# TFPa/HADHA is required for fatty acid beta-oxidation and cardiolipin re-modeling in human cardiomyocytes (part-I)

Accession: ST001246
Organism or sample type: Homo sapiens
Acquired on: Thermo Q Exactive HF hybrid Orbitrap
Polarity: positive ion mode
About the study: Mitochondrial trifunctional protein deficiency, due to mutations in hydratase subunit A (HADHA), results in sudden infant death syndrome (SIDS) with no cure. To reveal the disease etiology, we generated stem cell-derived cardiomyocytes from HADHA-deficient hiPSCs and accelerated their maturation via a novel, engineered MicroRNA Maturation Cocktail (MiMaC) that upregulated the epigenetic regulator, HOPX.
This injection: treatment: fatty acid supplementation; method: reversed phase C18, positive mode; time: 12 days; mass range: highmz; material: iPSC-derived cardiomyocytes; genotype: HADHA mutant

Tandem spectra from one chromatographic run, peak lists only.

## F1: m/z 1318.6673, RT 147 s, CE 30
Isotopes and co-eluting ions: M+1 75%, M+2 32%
149.055 (168), 202.027 (187), 304.213 (970), 581.240 (393), 637.303 (695), 659.289 (272), 682.361 (999), 710.969 (212), 715.604 (176), 1081.100 (209), 1101.417 (170)

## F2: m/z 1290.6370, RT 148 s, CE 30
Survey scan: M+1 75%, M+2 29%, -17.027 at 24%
304.211 (120), 337.026 (120), 393.088 (105), 469.120 (41), 525.182 (212), 581.240 (507), 637.304 (999)

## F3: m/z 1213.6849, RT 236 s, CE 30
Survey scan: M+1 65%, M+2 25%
132.987 (105), 226.068 (61), 304.190 (33), 304.230 (33), 336.066 (999), 900.598 (370), 1195.664 (144), 1213.675 (722)

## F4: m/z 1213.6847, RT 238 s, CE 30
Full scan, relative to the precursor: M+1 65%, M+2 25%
132.987 (58), 226.068 (32), 304.193 (52), 304.231 (43), 336.066 (999), 710.898 (35), 738.534 (33), 900.601 (276), 1195.644 (107), 1213.681 (541)

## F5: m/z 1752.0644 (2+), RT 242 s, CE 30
304.207 (61), 722.549 (58), 884.606 (999), 885.610 (540), 886.616 (98), 1175.703 (399), 1176.703 (348), 1177.690 (85)

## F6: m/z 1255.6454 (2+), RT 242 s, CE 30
77.205 (56), 149.155 (53), 172.887 (53), 223.045 (53), 304.190 (60), 304.223 (161), 336.066 (937), 697.280 (60), 710.578 (60), 884.607 (550), 1179.676 (123), 1197.687 (999), 1255.634 (205)

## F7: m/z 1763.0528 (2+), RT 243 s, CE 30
304.190 (51), 304.233 (70), 336.067 (482), 337.071 (33), 722.551 (81), 884.605 (999), 885.609 (559), 886.612 (91), 1175.706 (372), 1176.698 (243), 1177.705 (72), 1197.684 (371), 1198.684 (230), 1199.691 (47)

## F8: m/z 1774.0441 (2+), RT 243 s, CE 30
70.303 (33), 226.069 (45), 257.044 (37), 274.884 (35), 304.198 (201), 336.067 (502), 337.071 (57), 418.789 (37), 530.762 (37), 713.731 (73), 722.550 (46), 884.606 (999), 885.611 (450), 886.619 (45), 1175.697 (226), 1176.697 (156), 1197.667 (83), 1198.664 (61)

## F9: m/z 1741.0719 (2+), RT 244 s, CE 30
80.055 (51), 94.493 (42), 98.165 (45), 114.379 (48), 165.584 (61), 165.601 (63), 264.268 (875), 265.272 (87), 274.093 (76), 289.044 (49), 304.218 (226), 520.508 (351), 521.508 (180), 551.338 (49), 682.549 (54), 710.754 (70), 844.603 (55), 869.434 (48), 884.605 (999), 885.604 (642), 886.606 (69), 1175.697 (444), 1176.700 (319), 1177.703 (62), 1773.491 (64), 2449.990 (53), 2708.189 (59), 3030.809 (67), 3321.352 (62)

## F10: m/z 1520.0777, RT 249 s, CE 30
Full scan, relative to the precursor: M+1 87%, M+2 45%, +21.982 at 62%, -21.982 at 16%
86.096 (313), 146.983 (314), 253.756 (48), 304.207 (266), 327.253 (42), 523.981 (47), 540.474 (858), 664.469 (443), 700.484 (65), 723.539 (999), 987.833 (48)

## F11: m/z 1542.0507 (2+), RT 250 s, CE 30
74.128 (102), 86.097 (107), 88.993 (71), 146.982 (148), 147.593 (71), 183.663 (80), 285.669 (83), 300.871 (78), 304.205 (466), 505.896 (84), 540.477 (999), 591.821 (91), 630.372 (91), 664.471 (726), 708.927 (89), 710.779 (80), 723.541 (916), 2356.549 (114)

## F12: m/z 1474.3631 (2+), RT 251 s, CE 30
71.448 (197), 86.096 (837), 89.911 (187), 91.511 (174), 113.360 (161), 119.058 (185), 124.083 (175), 140.289 (197), 184.073 (273), 249.133 (170), 261.160 (202), 277.155 (237), 304.208 (999), 360.157 (419), 421.577 (181), 505.290 (233), 620.310 (177), 2651.977 (235)

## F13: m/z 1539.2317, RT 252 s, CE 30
70.065 (335), 70.872 (173), 79.829 (208), 135.217 (174), 165.980 (204), 174.732 (212), 250.085 (281), 257.095 (999), 304.195 (663), 304.235 (369), 363.174 (202), 370.179 (925), 465.233 (208), 483.264 (364), 539.626 (181), 646.322 (221), 1288.943 (218)

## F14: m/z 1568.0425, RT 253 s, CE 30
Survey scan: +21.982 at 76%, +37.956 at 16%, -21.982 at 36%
89.172 (108), 120.966 (586), 151.354 (112), 192.286 (109), 217.144 (118), 281.662 (107), 304.205 (622), 337.274 (517), 339.290 (480), 354.129 (109), 359.255 (179), 366.441 (118), 457.231 (968), 459.247 (806), 603.527 (119), 710.720 (115), 795.515 (999), 1045.881 (116), 1091.703 (130)

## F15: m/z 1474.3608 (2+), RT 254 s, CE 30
80.952 (165), 82.793 (174), 86.097 (462), 125.360 (159), 125.373 (191), 136.076 (203), 181.661 (183), 184.073 (293), 187.664 (191), 227.362 (210), 277.154 (231), 304.222 (999), 360.160 (296), 711.970 (284), 835.166 (246), 898.926 (232), 1908.067 (216), 1983.040 (230), 2335.648 (240)

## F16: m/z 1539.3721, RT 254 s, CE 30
70.065 (267), 70.565 (187), 90.789 (152), 147.257 (167), 147.837 (169), 170.968 (167), 186.877 (172), 257.096 (820), 282.180 (184), 304.201 (796), 370.179 (999), 408.094 (174), 483.262 (323), 710.674 (327), 798.015 (215), 1232.782 (197)

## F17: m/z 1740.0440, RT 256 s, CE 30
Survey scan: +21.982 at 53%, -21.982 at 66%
283.019 (999), 284.023 (62), 304.212 (89), 313.275 (31), 621.486 (152), 622.487 (116), 881.514 (467), 882.516 (364)

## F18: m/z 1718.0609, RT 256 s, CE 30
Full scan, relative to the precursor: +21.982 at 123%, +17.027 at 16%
71.085 (65), 81.070 (99), 85.101 (62), 91.054 (81), 95.086 (138), 105.070 (53), 109.101 (49), 119.085 (70), 133.101 (52), 203.180 (52), 304.222 (42), 313.274 (351), 599.503 (999)

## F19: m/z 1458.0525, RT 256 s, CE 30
86.096 (94), 125.000 (49), 184.073 (999), 704.523 (110), 754.538 (117), 1458.069 (66)

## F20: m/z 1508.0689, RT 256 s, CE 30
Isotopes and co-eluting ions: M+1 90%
86.096 (116), 125.000 (53), 184.073 (999), 304.203 (41), 754.538 (272), 1508.047 (52)

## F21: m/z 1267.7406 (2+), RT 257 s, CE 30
99.819 (38), 109.253 (38), 117.843 (36), 304.227 (155), 590.708 (41), 713.675 (74), 802.175 (40), 901.609 (144), 902.602 (142), 1267.742 (999)

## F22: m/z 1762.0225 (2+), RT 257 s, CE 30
100.385 (32), 286.990 (848), 304.214 (87), 305.001 (35), 903.496 (999)

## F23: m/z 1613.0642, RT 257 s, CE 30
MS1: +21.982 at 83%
73.324 (39), 79.750 (39), 107.117 (42), 107.324 (50), 118.542 (44), 144.563 (49), 145.994 (49), 184.074 (999), 304.197 (239), 320.981 (44), 375.797 (51), 467.264 (48), 497.007 (41), 713.436 (85), 754.541 (191), 1343.719 (52)

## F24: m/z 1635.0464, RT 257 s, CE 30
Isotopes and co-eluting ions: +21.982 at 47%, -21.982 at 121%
82.380 (64), 86.097 (253), 87.275 (56), 115.708 (66), 123.247 (57), 123.795 (60), 146.463 (54), 146.982 (354), 168.740 (56), 237.525 (70), 284.587 (74), 288.559 (61), 304.193 (203), 304.233 (96), 307.017 (64), 451.482 (59), 593.453 (609), 695.735 (64), 711.998 (91), 712.140 (66), 713.252 (66), 717.447 (261), 744.843 (69), 776.519 (999), 1335.760 (84)

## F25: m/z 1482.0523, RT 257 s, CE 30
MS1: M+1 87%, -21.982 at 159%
86.096 (115), 125.000 (41), 184.074 (999), 304.190 (43), 304.230 (49), 728.518 (84), 754.536 (89), 1482.043 (31)

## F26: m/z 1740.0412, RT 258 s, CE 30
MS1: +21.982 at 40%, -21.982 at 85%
282.983 (31), 283.019 (999), 286.989 (59), 304.213 (83), 313.273 (52), 599.501 (85), 621.484 (251), 881.514 (829)

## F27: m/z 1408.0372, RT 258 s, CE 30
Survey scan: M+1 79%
86.096 (80), 125.000 (30), 184.073 (999), 304.199 (73), 704.523 (174), 1408.025 (34)

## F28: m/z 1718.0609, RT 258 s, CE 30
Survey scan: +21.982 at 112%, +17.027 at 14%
71.086 (41), 79.055 (34), 81.070 (48), 85.101 (39), 91.055 (93), 93.070 (38), 95.086 (114), 105.070 (49), 109.101 (51), 119.086 (58), 131.085 (30), 283.020 (125), 304.201 (150), 313.274 (396), 599.504 (999), 713.742 (33)

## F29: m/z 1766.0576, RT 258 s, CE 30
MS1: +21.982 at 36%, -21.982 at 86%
156.505 (32), 283.019 (999), 286.989 (113), 304.212 (146), 329.671 (30), 621.484 (126), 647.499 (128), 881.512 (265), 907.533 (360)

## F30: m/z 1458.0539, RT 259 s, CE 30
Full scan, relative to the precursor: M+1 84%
86.096 (92), 125.000 (45), 184.073 (999), 704.520 (103), 754.536 (151), 1458.043 (69)
